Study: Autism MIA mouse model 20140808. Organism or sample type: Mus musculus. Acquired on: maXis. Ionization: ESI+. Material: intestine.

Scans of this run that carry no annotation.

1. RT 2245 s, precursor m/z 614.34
strong (>30%): 487.28 488.29 546.35 547.35 614.33
medium (5-30%): 104.10 146.98 282.30 283.28 611.59

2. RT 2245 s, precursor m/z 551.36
strong (>30%): 184.07 548.36 551.36
medium (5-30%): 97.57 199.10 208.10 547.36 548.85 549.37 551.65

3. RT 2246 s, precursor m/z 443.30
strong (>30%): 443.30
medium (5-30%): 142.08 147.12 287.17 291.20 314.14 322.23 333.19 441.19 441.27

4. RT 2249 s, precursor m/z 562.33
strong (>30%): 104.11 562.32 562.40
medium (5-30%): 132.09 172.07 184.08 269.14 540.05 546.37 559.37

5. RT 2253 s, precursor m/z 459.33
strong (>30%): 459.33
medium (5-30%): 121.01 156.07 171.07 208.00 236.99 353.40 382.18 459.27 459.39

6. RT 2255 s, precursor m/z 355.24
strong (>30%): 355.24
medium (5-30%): 111.06 123.11 198.29 281.29 281.62 314.29 331.30 332.30 353.29

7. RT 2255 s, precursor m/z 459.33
strong (>30%): 459.33
medium (5-30%): 92.80 111.04 347.28 377.19 391.22 432.58 457.28 457.31 457.36

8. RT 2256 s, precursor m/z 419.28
strong (>30%): 66.82 303.24 416.28 419.29
medium (5-30%): 98.06 160.87 173.09 193.08 227.20 334.19

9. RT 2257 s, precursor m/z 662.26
strong (>30%): 136.07 224.13 465.24 526.29 659.41 662.28
medium (5-30%): 583.39 641.91 642.06 660.42

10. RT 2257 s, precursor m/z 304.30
strong (>30%): 212.24 304.30
medium (5-30%): 72.65 91.06 121.02 184.08 212.02 213.24 242.56 290.67

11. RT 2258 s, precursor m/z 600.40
strong (>30%): 184.07 597.39 600.41
medium (5-30%): 262.07 317.02 458.28 546.35 596.39 597.49 598.38

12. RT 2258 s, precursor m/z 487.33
strong (>30%): 104.53 341.30 343.31 344.33 418.27 480.32 484.31 485.29 485.34 487.32

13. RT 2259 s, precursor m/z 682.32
strong (>30%): 104.11 385.21 487.29 546.36 547.35 548.36
medium (5-30%): 64.96 392.51 460.47 680.46

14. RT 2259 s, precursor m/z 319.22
strong (>30%): 126.99 185.55 270.27 281.71 282.12 317.11 317.20 317.32 319.13 319.22

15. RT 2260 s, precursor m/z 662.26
strong (>30%): 289.28 445.28 465.23 526.29 527.29 594.28 659.41 659.46 662.26 662.38

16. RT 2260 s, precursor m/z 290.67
strong (>30%): 176.98 229.02 288.29 289.14 290.67
medium (5-30%): 138.55 212.11 248.14 287.95 288.07

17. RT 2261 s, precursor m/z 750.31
strong (>30%): 546.35 547.37 614.34 748.52
medium (5-30%): 119.08 120.97 257.03 487.28 501.36 556.36

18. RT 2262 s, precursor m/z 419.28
strong (>30%): 419.28
medium (5-30%): 194.10 319.21 341.26 347.24 370.86 392.68 416.31 417.21 419.36

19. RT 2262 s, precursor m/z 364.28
strong (>30%): 47.68 188.92 210.08 222.13 233.08 287.15 331.28 362.25 362.31 364.28

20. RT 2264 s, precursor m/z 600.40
strong (>30%): 313.15 597.39 600.40
medium (5-30%): 149.60 164.32 262.04 319.23 441.35 583.25 598.31

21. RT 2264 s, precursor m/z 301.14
strong (>30%): 146.97 149.04 210.97 212.23 212.28 219.24 235.14 253.01 281.18 301.15

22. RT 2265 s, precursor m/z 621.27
strong (>30%): 135.12 309.12 311.30 551.35 555.32 618.43 619.40 621.27 621.40 621.42

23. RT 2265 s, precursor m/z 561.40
strong (>30%): 262.25 266.99 300.01 303.14 559.39 559.42 559.48 561.11 561.27 561.39

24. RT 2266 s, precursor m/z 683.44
strong (>30%): 487.28 546.36 683.43
medium (5-30%): 281.21 306.52 364.25 488.27 532.50 547.35 615.48

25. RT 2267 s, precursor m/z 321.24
strong (>30%): 268.09 273.02 315.44 319.22 319.28 321.24
medium (5-30%): 232.39 275.16 319.15 321.34

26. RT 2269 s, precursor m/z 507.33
strong (>30%): 507.33
medium (5-30%): 155.07 195.00 381.19 461.26 462.27 504.31
weak (<5%): 171.06 342.30 505.31

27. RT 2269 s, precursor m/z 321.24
strong (>30%): 161.11 172.99 319.22 321.20 321.24
medium (5-30%): 168.49 195.44 270.59 319.17 321.13

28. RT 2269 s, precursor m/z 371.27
strong (>30%): 371.28
medium (5-30%): 105.06 242.18 284.23 303.94 359.26 361.16 369.26 371.22 371.35

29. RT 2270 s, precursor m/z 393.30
strong (>30%): 393.30
medium (5-30%): 146.69 149.02 150.02 184.07 241.10 266.15 329.25 391.19 391.27

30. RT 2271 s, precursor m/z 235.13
strong (>30%): 211.60 235.13
medium (5-30%): 125.33 138.09 196.60 212.90 219.16 233.09 235.07 235.22
